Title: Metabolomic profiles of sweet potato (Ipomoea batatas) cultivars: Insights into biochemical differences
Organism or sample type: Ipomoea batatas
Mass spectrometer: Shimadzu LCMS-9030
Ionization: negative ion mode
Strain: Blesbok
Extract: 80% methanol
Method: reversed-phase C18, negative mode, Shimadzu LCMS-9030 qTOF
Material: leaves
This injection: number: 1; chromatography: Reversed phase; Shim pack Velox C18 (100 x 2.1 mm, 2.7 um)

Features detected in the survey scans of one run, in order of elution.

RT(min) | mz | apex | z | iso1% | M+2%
3.74 | 659.1289 | 1.0e3 | - | - | -
3.74 | 675.1397 | 9.2e2 | - | - | -
3.74 | 457.1358 | 9.2e2 | - | - | -
3.75 | 526.1156 | 2.4e3 | 2 | 59 | -
3.75 | 561.1261 | 2.3e3 | 1 | 44 | -
3.75 | 678.1758 | 1.9e3 | - | - | -
3.75 | 865.1852 | 1.7e3 | - | - | -
3.75 | 413.1458 | 1.4e3 | - | - | -
3.75 | 553.2117 | 1.2e3 | - | - | -
3.75 | 727.1879 | 1.1e3 | - | - | -
3.75 | 345.0993 | 1.1e3 | - | - | -
3.75 | 507.1512 | 1.0e3 | - | - | -
3.75 | 297.0984 | 9.1e2 | - | - | -
3.75 | 449.1097 | 2.8e3 | 1 | 28 | -
3.75 | 465.1173 | 1.8e3 | - | - | -
3.75 | 523.1184 | 1.8e3 | - | - | -
3.75 | 707.1567 | 1.8e3 | 1 | 40 | -
3.75 | 347.0781 | 1.7e3 | - | - | -
3.75 | 981.2677 | 9.7e2 | - | - | -
3.75 | 895.1977 | 9.4e2 | - | - | -
3.75 | 511.0931 | 9.3e2 | - | - | -
3.75 | 563.2360 | 2.8e3 | 1 | 39 | -
3.75 | 977.2028 | 2.0e3 | - | - | -
3.75 | 901.2407 | 1.4e3 | - | - | -
3.75 | 857.2089 | 1.2e3 | - | - | -
3.75 | 522.1340 | 1.0e3 | - | - | -
3.75 | 403.0671 | 9.8e2 | - | - | -
3.76 | 427.1824 | 3.0e3 | 1 | 23 | -
3.76 | 663.1748 | 2.7e3 | 1 | 41 | 59
3.76 | 437.2037 | 1.4e3 | - | - | -
3.76 | 393.0386 | 1.1e3 | - | - | -
3.76 | 517.2340 | 2.9e3 | 1 | 47 | -
3.76 | 833.1981 | 2.0e3 | 1 | 59 | -
3.76 | 573.0572 | 1.7e3 | - | - | -
3.76 | 383.1389 | 1.7e3 | - | - | -
3.76 | 853.2203 | 1.6e3 | 1 | 55 | -
3.76 | 985.2128 | 1.5e3 | - | - | -
3.76 | 477.2343 | 1.1e3 | - | - | -
3.76 | 500.1185 | 9.3e2 | - | - | -
3.76 | 473.1111 | 9.0e2 | - | - | -
3.76 | 461.1676 | 3.5e3 | 1 | 26 | -
3.76 | 763.2075 | 2.3e3 | 1 | 42 | -
3.76 | 742.2117 | 9.7e2 | - | - | -
3.77 | 873.1905 | 3.1e3 | 1 | 62 | -
3.77 | 755.1888 | 1.9e3 | - | - | -
3.77 | 439.1079 | 1.8e3 | - | - | -
3.77 | 855.2338 | 1.0e3 | - | - | -
3.77 | 883.2308 | 1.5e3 | 1 | 57 | -
3.77 | 518.2468 | 1.2e3 | - | - | -
3.77 | 857.2172 | 1.1e3 | - | - | -
3.78 | 516.5873 | 3.3e3 | - | - | -
3.78 | 955.2365 | 2.9e3 | 1 | 49 | 26
3.78 | 516.7444 | 2.8e3 | - | - | -
3.78 | 741.2088 | 2.2e3 | - | - | -
3.78 | 516.4235 | 1.2e3 | - | - | -
3.78 | 518.2748 | 9.4e2 | - | - | -
3.78 | 518.7614 | 9.1e2 | - | - | -
3.78 | 516.3136 | 2.8e3 | - | - | -
3.78 | 517.6219 | 1.4e3 | - | - | -
3.78 | 516.0162 | 3.5e3 | 1 | 51 | -
3.78 | 257.0567 | 2.8e3 | - | - | -
3.78 | 516.8407 | 2.8e3 | 2 | 50 | -
3.78 | 516.4735 | 2.7e3 | 3 | 83 | -
3.78 | 515.9136 | 2.7e3 | - | - | -
3.78 | 513.2088 | 9.5e2 | - | - | -
3.79 | 515.7326 | 3.8e3 | 2 | 82 | -
3.79 | 515.5334 | 2.6e3 | - | - | -
3.79 | 517.2670 | 2.1e3 | - | - | -
3.79 | 516.0276 | 1.5e3 | - | - | -
3.79 | 191.0144 | 1.2e3 | - | - | -
3.79 | 825.2355 | 9.3e2 | - | - | -
3.79 | 516.0469 | 3.1e3 | - | - | -
3.79 | 515.7836 | 3.1e3 | - | - | -
3.79 | 516.5561 | 2.7e3 | 2 | 88 | -
3.79 | 516.5293 | 2.2e3 | - | - | -
3.79 | 517.7600 | 1.9e3 | - | - | -
3.79 | 822.3754 | 1.1e3 | - | - | -
3.79 | 518.6468 | 1.0e3 | - | - | -
3.79 | 516.6641 | 3.6e3 | 1 | 45 | 23
3.79 | 515.9398 | 3.5e3 | - | - | -
3.79 | 515.9953 | 2.9e3 | - | - | -
3.79 | 517.7023 | 2.2e3 | 1 | 37 | -
3.79 | 353.1829 | 1.2e3 | - | - | -
3.79 | 512.9315 | 9.4e2 | - | - | -
3.80 | 516.3670 | 3.2e3 | 2 | 57 | -
3.80 | 515.8346 | 3.5e3 | - | - | -
3.80 | 517.0912 | 2.3e3 | - | - | -
3.80 | 518.2144 | 1.5e3 | - | - | -
3.80 | 517.9955 | 9.3e2 | - | - | -
3.81 | 516.7175 | 3.0e3 | - | - | -
3.81 | 135.0448 | 2.3e3 | - | - | -
3.81 | 517.5583 | 2.3e3 | - | - | -
3.81 | 516.4451 | 1.3e3 | - | - | -
3.81 | 451.0886 | 1.0e3 | - | - | -
3.82 | 355.0938 | 1.9e3 | - | - | -
3.82 | 516.9860 | 1.6e3 | - | - | -
3.82 | 899.2735 | 1.2e3 | - | - | -
3.82 | 518.5749 | 9.2e2 | - | - | -
3.82 | 515.0609 | 2.9e3 | - | - | -
3.82 | 179.0348 | 2.4e3 | - | - | -
